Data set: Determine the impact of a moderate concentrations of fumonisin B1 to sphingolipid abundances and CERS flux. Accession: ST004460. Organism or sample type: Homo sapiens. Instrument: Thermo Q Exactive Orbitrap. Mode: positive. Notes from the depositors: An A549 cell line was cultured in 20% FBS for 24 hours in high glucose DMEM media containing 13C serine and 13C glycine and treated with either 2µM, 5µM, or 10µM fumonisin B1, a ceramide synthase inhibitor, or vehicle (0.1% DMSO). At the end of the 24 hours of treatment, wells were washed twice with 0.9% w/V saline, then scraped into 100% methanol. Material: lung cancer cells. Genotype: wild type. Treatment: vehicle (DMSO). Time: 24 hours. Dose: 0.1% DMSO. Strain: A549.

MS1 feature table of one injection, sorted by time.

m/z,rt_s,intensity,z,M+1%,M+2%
835.621,675,1.7e6,1,52,-
579.535,675,1.3e6,1,41,-
776.580,675,1.3e6,1,41,-
1210.814,675,7.0e5,1,115,-
683.529,675,5.7e5,-,-,-
820.578,675,4.5e5,-,-,-
1433.106,675,1.3e6,1,88,86
913.580,675,1.0e6,1,68,-
918.606,675,8.7e5,1,55,-
1618.151,675,8.4e5,-,-,-
1518.126,675,4.3e5,-,-,-
901.580,675,4.1e5,-,-,-
321.173,675,3.7e5,-,-,-
1424.069,676,7.4e5,1,125,-
1447.122,676,6.6e5,1,97,-
910.628,676,6.2e5,1,45,-
909.623,676,5.1e5,-,-,-
701.576,676,4.9e5,-,-,-
661.528,676,4.7e5,-,-,-
873.585,676,4.0e5,-,-,-
682.562,676,9.8e5,1,60,-
1510.084,676,6.3e5,-,-,-
818.510,676,5.1e5,-,-,-
1614.130,676,4.9e5,-,-,-
517.447,676,3.1e5,-,-,-
522.516,676,2.4e5,-,-,-
1462.085,677,1.9e6,1,89,54
744.495,677,1.6e6,1,34,-
1560.100,677,1.5e6,1,85,55
641.550,677,8.5e5,-,-,-
695.630,677,7.2e5,-,-,-
702.579,677,6.8e5,-,-,-
1536.100,677,5.9e5,-,-,-
520.509,677,5.5e5,-,-,-
429.372,677,4.6e5,-,-,-
741.347,677,4.4e5,-,-,-
613.556,677,4.4e5,-,-,-
764.591,677,3.3e5,-,-,-
700.573,677,1.2e6,-,-,-
764.543,677,6.7e5,-,-,-
